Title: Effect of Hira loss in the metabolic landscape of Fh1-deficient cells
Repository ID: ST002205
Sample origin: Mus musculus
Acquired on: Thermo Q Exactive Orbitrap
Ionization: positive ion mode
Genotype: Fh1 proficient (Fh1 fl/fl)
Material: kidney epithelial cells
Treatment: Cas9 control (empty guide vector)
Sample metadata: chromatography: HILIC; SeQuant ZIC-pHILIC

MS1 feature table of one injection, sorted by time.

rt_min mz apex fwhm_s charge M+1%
8.98 127.021 1.1e6 8 - -
8.98 148.004 7.1e5 8 - -
8.98 127.019 5.6e5 7 - -
9.00 143.048 2.6e6 10 - -
9.00 98.983 1.2e6 13 - -
9.00 253.033 1.1e6 6 - -
9.02 376.050 1.0e6 7 - -
9.02 126.027 8.3e5 9 - -
9.02 196.064 5.9e5 13 - -
9.06 132.086 2.5e6 9 - -
9.06 132.059 1.8e6 5 - -
9.06 136.076 1.2e6 5 - -
9.06 92.059 9.5e5 10 - -
9.06 258.152 9.0e5 6 - -
9.06 416.056 3.8e5 9 - -
9.07 90.057 1.5e6 7 - -
9.07 90.052 1.2e6 5 - -
9.09 115.050 1.5e6 9 - -
9.09 428.215 4.8e5 16 - -
9.11 345.160 1.1e6 11 - -
9.11 325.153 1.0e6 14 - -
9.13 600.267 2.3e6 7 - -
9.13 87.079 1.6e6 10 - -
9.13 72.055 1.3e6 10 - -
9.13 520.249 1.3e6 8 - -
9.13 91.052 4.0e5 10 - -
9.13 97.293 3.8e5 9 - -
9.15 285.110 2.3e6 15 - -
9.15 258.083 2.1e6 14 - -
9.15 258.216 1.0e6 16 - -
9.19 86.096 1.9e6 10 - -
9.19 71.072 1.5e6 18 - -
9.19 522.202 1.3e6 10 - -
9.19 166.061 8.8e5 10 - -
9.19 364.079 4.5e5 17 - -
9.21 314.089 8.5e5 7 - -
9.23 772.315 2.5e6 9 - -
9.23 794.296 1.6e6 8 - -
9.25 98.983 2.6e6 17 - -
9.25 748.281 1.8e6 8 - -
9.25 726.298 1.4e6 6 - -
9.27 258.064 1.8e6 18 - -
9.27 386.168 8.3e5 8 - -
9.29 86.096 1.5e6 5 - -
9.29 258.221 9.6e5 13 - -
9.29 451.187 6.1e5 15 - -
9.30 440.061 1.3e6 12 - -
9.30 316.163 7.6e5 3 - -
9.30 97.040 3.4e5 13 - -
9.30 196.073 3.1e5 14 - -
9.32 296.065 9.0e5 10 - -
9.34 702.266 9.5e5 7 - -
9.34 231.133 9.2e5 20 - -
9.34 230.079 7.7e5 6 - -
9.34 610.183 4.6e5 8 - -
9.34 169.097 2.9e5 21 - -
9.36 340.153 1.3e6 9 - -
9.36 193.143 6.5e5 29 - -
9.36 187.127 4.3e5 8 - -
9.36 195.122 4.3e5 12 - -
9.36 144.085 4.1e5 10 - -
9.38 113.090 6.2e5 22 - -
9.38 140.011 4.9e5 10 - -
9.38 384.220 4.1e5 16 - -
9.40 156.069 6.7e5 5 - -
9.40 215.102 6.0e5 27 - -
9.40 219.174 4.3e5 16 - -
9.40 139.050 4.1e5 22 - -
9.40 468.171 3.3e5 7 - -
9.42 144.982 2.8e6 12 - -
9.42 213.094 2.1e6 13 - -
9.42 88.076 1.6e6 12 - -
9.42 212.109 1.4e6 26 - -
9.42 116.070 1.4e6 27 - -
9.42 207.124 9.0e5 24 - -
9.42 233.113 6.6e5 8 - -
9.42 365.206 5.6e5 20 - -
9.42 196.080 5.2e5 7 - -
9.42 170.092 5.1e5 21 - -
9.42 228.123 4.9e5 20 - -
9.42 288.143 3.8e5 14 - -
9.42 88.112 3.8e5 27 - -
9.42 375.198 3.6e5 6 - -
9.42 144.065 3.5e5 9 - -
9.42 370.233 3.1e5 6 - -
9.42 227.139 2.9e5 14 - -
9.42 162.043 2.8e5 10 - -
9.44 257.149 1.4e6 26 - -
9.44 92.016 8.5e5 13 - -
9.44 111.055 5.8e5 16 - -
9.44 396.168 3.9e5 14 - -
9.44 117.066 3.5e5 14 - -
9.44 349.153 3.3e5 6 - -
9.46 501.221 1.4e6 9 1 19
9.46 382.200 1.3e6 20 - -
9.46 157.074 1.2e6 17 - -
9.46 187.107 1.1e6 24 - -
9.46 212.078 7.7e5 16 - -
9.46 123.055 7.3e5 22 - -
9.46 217.129 6.8e5 10 - -
